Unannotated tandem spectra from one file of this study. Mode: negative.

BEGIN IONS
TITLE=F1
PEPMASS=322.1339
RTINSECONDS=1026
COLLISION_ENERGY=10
174.9561 44
185.8948 7
191.9461 10
232.8915 19
260.8975 5
276.8815 22
278.8972 6
322.1332 999
END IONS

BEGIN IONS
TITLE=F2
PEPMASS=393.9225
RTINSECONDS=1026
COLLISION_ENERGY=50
79.9564 57
96.9591 47
139.0392 47
152.9167 999
215.8709 54
261.0664 73
263.0820 49
END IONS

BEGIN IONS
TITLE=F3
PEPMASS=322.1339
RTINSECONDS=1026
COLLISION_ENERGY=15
174.9561 63
175.9593 5
185.8946 7
191.9463 19
232.8918 26
243.0662 9
260.8976 6
276.8809 5
322.1332 999
END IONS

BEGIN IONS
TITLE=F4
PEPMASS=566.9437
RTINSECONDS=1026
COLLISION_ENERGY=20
96.9588 45
212.0012 884
213.0047 63
273.9764 45
325.1071 48
331.9508 999
332.9539 68
446.9931 775
447.9960 102
520.1065 50
END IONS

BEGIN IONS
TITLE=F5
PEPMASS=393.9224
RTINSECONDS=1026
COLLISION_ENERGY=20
96.9591 49
113.0235 52
152.9167 261
212.0015 63
216.8788 342
218.9962 155
234.8894 60
261.0664 135
263.0820 146
347.9161 999
348.9190 78
365.9268 40
END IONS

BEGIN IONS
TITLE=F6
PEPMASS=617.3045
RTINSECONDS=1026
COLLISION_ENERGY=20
112.9851 6
559.2983 28
617.3034 999
END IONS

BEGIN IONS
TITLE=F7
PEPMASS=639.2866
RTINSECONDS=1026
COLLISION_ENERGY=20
304.9141 30
434.8723 62
639.2849 999
END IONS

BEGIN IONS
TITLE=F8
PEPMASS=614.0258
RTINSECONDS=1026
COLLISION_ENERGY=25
203.0007 123
212.0011 280
321.0584 48
379.0331 66
401.0149 999
402.0183 100
END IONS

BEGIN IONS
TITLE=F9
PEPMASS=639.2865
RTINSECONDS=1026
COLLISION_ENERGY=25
112.9852 6
113.0239 10
141.0163 17
174.9558 11
185.0426 19
245.0492 5
273.0958 10
304.9141 86
434.8725 55
639.2849 999
END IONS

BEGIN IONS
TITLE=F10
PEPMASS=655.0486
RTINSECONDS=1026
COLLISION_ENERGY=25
212.0009 999
213.0045 75
END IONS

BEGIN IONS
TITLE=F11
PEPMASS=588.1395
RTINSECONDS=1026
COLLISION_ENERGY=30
96.9588 42
212.0011 999
213.0047 50
END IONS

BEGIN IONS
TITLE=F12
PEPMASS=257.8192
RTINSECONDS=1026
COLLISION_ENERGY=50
125.8725 66
135.0445 980
179.0344 112
184.8761 207
186.8731 112
202.8868 103
204.8836 50
219.8451 490
220.8448 85
221.8421 999
222.8417 62
END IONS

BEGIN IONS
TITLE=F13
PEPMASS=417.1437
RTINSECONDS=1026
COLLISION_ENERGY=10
175.0240 7
241.0609 7
337.9723 6
417.1431 999
END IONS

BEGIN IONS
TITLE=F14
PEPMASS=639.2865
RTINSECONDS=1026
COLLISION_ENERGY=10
112.9852 6
434.8712 6
502.8579 15
639.2848 999
END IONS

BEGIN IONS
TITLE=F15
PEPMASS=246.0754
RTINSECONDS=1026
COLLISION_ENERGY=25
96.9600 572
246.0752 999
END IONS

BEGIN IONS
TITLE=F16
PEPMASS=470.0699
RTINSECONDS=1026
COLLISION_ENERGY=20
212.0013 999
213.0050 63
END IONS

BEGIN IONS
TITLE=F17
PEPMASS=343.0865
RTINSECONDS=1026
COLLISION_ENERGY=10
343.0860 999
343.1382 32
343.1744 19
343.2114 20
END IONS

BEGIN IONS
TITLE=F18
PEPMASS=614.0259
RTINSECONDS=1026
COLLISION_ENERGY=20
203.0006 43
212.0010 205
379.0329 90
401.0150 999
402.0182 106
END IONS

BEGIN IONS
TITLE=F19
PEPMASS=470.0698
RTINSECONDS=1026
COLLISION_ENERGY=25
212.0013 999
213.0049 53
END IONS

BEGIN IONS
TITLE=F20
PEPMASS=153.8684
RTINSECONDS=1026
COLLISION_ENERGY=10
96.9596 18
108.9881 7
109.0289 9
153.8682 999
END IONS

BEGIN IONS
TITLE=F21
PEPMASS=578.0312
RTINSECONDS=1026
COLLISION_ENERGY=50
79.9561 934
80.9639 496
96.9588 465
132.0442 191
144.0442 198
154.8943 132
168.8888 228
210.9934 125
212.0012 999
235.0867 149
263.0817 157
283.9313 394
284.9340 207
285.9310 230
END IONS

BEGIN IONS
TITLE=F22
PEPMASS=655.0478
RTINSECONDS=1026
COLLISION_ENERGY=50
79.9557 251
80.9636 290
96.9586 116
132.0439 115
212.0009 999
213.0045 71
END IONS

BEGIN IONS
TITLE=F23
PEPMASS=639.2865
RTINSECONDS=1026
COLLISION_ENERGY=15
304.9148 9
434.8724 45
502.8597 13
639.2850 999
END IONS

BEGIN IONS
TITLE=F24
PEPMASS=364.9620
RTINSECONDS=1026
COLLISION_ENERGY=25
79.9565 44
96.9592 108
113.0237 40
168.8893 75
170.8900 59
212.0016 51
245.0120 999
246.0153 80
266.9940 131
283.9316 153
284.9348 88
285.9319 230
END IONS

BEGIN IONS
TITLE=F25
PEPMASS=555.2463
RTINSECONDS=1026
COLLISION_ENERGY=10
555.2449 999
END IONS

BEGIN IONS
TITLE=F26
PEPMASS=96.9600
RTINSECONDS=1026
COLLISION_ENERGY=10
78.9589 21
96.9599 999
END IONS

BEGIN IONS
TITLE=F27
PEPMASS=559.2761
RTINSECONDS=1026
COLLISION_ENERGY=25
96.9584 30
113.0227 20
212.0011 201
213.0043 50
213.9967 17
266.9935 57
439.1596 19
559.2753 999
END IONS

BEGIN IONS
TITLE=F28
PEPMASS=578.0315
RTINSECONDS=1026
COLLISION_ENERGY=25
96.9589 129
168.8888 66
210.9935 140
212.0012 999
213.0052 63
263.0816 64
283.9312 68
285.9316 65
314.9481 76
343.0385 515
344.0419 64
363.8881 96
364.8905 70
365.8876 148
END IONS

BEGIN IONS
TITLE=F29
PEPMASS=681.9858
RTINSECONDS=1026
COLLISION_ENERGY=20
212.0009 425
446.9928 999
447.9959 131
END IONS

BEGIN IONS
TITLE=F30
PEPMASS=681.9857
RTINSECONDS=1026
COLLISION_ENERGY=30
212.0009 999
213.0046 57
446.9929 96
END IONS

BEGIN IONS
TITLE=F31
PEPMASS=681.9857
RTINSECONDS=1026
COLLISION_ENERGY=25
212.0009 999
213.0046 58
446.9929 485
447.9960 64
END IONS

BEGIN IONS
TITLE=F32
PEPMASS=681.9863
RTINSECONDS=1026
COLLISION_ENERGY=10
212.0014 103
446.9933 999
447.9963 122
681.9850 269
END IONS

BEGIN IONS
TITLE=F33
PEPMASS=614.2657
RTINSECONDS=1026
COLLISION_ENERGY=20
96.9598 24
113.0239 8
439.0702 12
535.1457 25
614.2643 999
END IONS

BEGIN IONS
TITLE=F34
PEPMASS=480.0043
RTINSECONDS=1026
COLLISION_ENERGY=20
212.0014 999
213.0050 60
245.0117 740
246.0152 54
266.9938 287
480.0035 308
END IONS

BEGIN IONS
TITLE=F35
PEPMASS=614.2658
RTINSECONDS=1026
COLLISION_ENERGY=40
96.9600 999
614.2644 118
END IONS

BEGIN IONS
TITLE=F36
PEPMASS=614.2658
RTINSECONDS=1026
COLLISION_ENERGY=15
439.0707 9
535.1461 12
614.2642 999
END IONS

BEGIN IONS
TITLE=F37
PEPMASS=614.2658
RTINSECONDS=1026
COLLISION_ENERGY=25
96.9600 145
113.0242 30
175.0245 15
245.0490 10
439.0706 13
535.1456 24
614.2642 999
END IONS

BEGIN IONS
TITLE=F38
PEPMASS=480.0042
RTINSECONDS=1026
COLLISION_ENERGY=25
212.0014 999
213.0050 62
245.0117 923
246.0152 68
266.9938 263
480.0035 46
END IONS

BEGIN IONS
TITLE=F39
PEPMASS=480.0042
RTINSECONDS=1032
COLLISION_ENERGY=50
79.9562 390
80.9640 314
96.9589 82
119.0491 79
121.0647 333
132.0443 143
165.0546 999
166.0579 67
212.0013 562
241.0143 53
245.0117 663
246.0151 47
266.9937 123
END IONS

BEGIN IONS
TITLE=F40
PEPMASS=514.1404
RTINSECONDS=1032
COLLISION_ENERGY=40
272.1294 999
END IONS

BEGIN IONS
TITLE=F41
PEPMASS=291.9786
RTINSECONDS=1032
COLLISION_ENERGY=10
105.9790 5
232.9948 20
243.9744 8
291.9780 999
END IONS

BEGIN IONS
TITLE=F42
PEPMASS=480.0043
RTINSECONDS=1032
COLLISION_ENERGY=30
212.0014 915
213.0050 57
245.0117 999
246.0151 74
266.9938 219
END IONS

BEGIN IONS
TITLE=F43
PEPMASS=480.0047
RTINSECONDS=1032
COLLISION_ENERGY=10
212.0017 95
213.0052 5
245.0121 34
266.9941 26
283.9318 6
400.9746 5
480.0038 999
END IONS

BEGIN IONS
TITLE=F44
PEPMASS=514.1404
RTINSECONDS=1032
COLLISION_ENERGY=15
174.9556 6
241.0022 7
242.9437 25
272.1293 32
310.9311 15
378.9185 9
434.1821 15
514.1389 999
END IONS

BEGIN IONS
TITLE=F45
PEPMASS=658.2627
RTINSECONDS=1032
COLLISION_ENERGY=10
350.0877 48
658.2616 999
END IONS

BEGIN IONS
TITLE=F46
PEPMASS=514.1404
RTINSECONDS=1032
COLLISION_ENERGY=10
242.9434 11
310.9309 7
378.9186 23
514.1389 999
END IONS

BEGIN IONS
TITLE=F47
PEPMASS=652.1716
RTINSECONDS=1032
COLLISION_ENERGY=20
212.0010 999
213.0046 56
END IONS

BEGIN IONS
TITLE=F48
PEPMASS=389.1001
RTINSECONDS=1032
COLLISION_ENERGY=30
96.9592 999
127.0504 60
145.0610 110
251.1396 42
269.1502 328
END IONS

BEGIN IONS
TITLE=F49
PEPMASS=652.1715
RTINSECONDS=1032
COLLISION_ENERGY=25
212.0010 999
213.0046 58
END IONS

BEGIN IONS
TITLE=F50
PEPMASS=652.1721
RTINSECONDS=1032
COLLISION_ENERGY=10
212.0015 999
213.0051 55
END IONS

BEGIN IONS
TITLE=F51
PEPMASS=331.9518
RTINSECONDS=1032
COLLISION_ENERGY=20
96.9593 79
212.0017 999
213.0053 73
331.9514 51
END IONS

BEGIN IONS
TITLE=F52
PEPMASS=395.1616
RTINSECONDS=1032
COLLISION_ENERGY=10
113.0238 5
351.1712 10
395.1611 999
END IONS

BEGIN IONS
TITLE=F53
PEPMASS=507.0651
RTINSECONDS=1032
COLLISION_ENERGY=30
79.9562 42
80.9640 55
212.0013 999
213.0049 78
213.9967 57
END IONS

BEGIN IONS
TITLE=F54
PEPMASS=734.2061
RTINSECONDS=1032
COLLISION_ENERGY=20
212.0008 999
213.0044 61
END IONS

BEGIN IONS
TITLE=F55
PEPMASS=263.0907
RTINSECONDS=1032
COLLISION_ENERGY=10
83.0112 6
139.0762 5
145.0619 22
148.9186 8
172.9402 7
193.1211 22
194.9241 6
219.1006 38
219.1393 13
237.1111 51
263.0905 999
END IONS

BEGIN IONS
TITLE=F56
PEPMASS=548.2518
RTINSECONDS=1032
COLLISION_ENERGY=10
413.1434 25
548.2506 999
END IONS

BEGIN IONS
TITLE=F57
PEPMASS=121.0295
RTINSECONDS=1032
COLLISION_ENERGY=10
75.0085 15
93.0342 11
121.0294 999
END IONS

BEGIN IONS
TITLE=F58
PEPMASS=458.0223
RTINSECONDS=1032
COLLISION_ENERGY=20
96.9590 182
113.0233 57
212.0014 619
213.0049 45
245.0118 999
246.0151 73
283.0946 79
361.0492 65
361.1499 91
END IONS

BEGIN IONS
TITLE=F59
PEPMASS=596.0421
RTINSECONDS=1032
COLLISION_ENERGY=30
96.9588 73
212.0012 999
213.0049 69
361.0491 842
362.0524 101
END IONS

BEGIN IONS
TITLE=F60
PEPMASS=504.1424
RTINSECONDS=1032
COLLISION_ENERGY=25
212.0013 999
213.0049 60
END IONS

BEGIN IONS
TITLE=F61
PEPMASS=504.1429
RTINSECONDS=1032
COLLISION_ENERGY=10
212.0017 250
213.0053 13
446.9937 14
504.1422 999
END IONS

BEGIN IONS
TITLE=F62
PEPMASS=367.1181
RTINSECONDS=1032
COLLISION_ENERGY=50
79.9565 74
96.9592 999
156.8901 71
185.8920 49
END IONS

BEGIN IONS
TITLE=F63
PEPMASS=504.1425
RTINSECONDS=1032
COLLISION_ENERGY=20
212.0013 999
213.0049 61
504.1420 93
END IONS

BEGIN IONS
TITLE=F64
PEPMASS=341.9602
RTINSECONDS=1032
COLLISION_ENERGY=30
79.9565 520
80.9643 200
96.9592 215
132.0446 40
144.0447 62
164.9169 999
210.9939 323
212.0017 839
213.0054 52
245.0716 41
261.0665 103
262.9870 58
263.0821 362
END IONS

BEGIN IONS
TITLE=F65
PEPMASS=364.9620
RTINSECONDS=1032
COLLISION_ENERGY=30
79.9564 80
96.9592 125
113.0236 54
152.9167 52
165.0548 109
168.8892 88
170.8897 78
212.0016 56
245.0119 999
246.0152 80
266.9941 106
283.9316 204
284.9344 106
285.9318 264
END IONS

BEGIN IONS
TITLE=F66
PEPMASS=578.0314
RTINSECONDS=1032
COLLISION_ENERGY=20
96.9588 90
210.9934 59
212.0012 999
213.0048 65
314.9481 97
343.0385 715
344.0421 90
363.8882 150
364.8904 127
365.8877 276
578.0304 51
END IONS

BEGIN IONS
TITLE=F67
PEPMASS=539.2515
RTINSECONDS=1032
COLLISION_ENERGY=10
539.2502 999
END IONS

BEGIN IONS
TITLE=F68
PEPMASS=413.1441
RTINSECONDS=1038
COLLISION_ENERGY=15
345.1558 999
367.1384 79
413.1433 587
END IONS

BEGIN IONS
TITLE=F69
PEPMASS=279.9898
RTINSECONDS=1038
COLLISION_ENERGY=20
212.0018 999
213.0054 72
END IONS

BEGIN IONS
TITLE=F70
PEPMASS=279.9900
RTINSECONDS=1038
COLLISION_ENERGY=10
212.0020 999
213.0056 71
279.9895 90
END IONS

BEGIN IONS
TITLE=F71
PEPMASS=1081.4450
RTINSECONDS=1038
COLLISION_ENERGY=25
345.1541 999
346.1576 62
713.2990 181
END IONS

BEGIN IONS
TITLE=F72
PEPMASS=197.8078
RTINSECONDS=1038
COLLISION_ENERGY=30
134.0607 54
160.8418 371
162.8387 999
197.8077 180
END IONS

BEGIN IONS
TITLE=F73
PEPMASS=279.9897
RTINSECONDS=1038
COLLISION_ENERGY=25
79.9567 60
80.9645 81
212.0018 999
213.0054 72
END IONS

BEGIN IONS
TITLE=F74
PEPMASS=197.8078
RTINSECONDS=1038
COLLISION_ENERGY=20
118.0294 34
134.0608 57
160.8417 267
162.8387 705
197.8077 999
END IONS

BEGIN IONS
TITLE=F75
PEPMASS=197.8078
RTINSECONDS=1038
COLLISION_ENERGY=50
118.0293 69
160.8417 365
162.8387 999
END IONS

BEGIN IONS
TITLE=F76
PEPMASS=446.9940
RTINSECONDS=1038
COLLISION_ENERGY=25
212.0015 999
213.0050 69
END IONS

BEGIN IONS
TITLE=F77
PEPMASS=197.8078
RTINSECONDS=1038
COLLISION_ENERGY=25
118.0294 51
134.0607 51
160.8418 371
162.8387 999
197.8077 489
END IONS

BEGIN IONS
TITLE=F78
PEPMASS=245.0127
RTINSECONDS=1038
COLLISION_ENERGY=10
165.0555 11
245.0126 999
END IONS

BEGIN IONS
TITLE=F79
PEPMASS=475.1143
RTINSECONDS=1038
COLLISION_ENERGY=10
429.1079 999
430.1113 58
475.1137 105
END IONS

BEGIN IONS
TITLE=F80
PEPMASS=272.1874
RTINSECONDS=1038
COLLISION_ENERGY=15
272.0964 78
272.1295 387
272.1587 48
272.1868 999
END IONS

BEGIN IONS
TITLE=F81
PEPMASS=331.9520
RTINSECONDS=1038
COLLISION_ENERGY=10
96.9596 38
212.0020 591
213.0056 41
285.9258 43
331.9516 999
END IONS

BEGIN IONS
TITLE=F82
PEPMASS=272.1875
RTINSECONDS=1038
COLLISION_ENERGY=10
272.0966 84
272.1297 478
272.1589 56
272.1869 999
END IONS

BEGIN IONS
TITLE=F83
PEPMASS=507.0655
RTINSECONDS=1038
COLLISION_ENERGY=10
212.0017 999
213.0054 63
END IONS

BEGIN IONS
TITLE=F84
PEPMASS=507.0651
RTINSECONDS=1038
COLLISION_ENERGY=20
212.0014 999
213.0050 74
213.9969 43
END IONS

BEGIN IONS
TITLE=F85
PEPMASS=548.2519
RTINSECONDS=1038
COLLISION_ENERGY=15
113.0239 15
175.0244 9
372.1485 15
413.1430 54
548.2506 999
END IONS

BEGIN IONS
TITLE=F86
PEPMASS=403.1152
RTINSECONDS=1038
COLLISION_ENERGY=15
113.0243 17
175.0248 11
345.1559 199
403.1145 999
END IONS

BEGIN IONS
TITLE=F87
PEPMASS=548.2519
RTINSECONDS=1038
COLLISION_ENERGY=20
113.0241 41
175.0245 25
345.1555 31
372.1487 19
413.1432 63
548.2505 999
END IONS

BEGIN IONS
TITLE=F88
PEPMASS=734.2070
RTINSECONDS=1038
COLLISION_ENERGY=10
212.0013 999
213.0049 50
734.2071 57
END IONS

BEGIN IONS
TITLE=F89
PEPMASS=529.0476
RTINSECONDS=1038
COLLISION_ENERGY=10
96.9595 27
212.0018 572
213.0053 31
294.0552 38
529.0468 999
END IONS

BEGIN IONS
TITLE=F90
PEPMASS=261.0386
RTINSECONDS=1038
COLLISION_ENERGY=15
113.0218 42
146.9233 58
193.0506 999
261.0394 73
END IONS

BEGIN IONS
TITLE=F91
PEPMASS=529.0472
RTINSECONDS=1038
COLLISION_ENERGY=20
212.0014 999
213.0050 57
294.0547 105
END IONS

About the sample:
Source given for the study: Homo sapiens
Project: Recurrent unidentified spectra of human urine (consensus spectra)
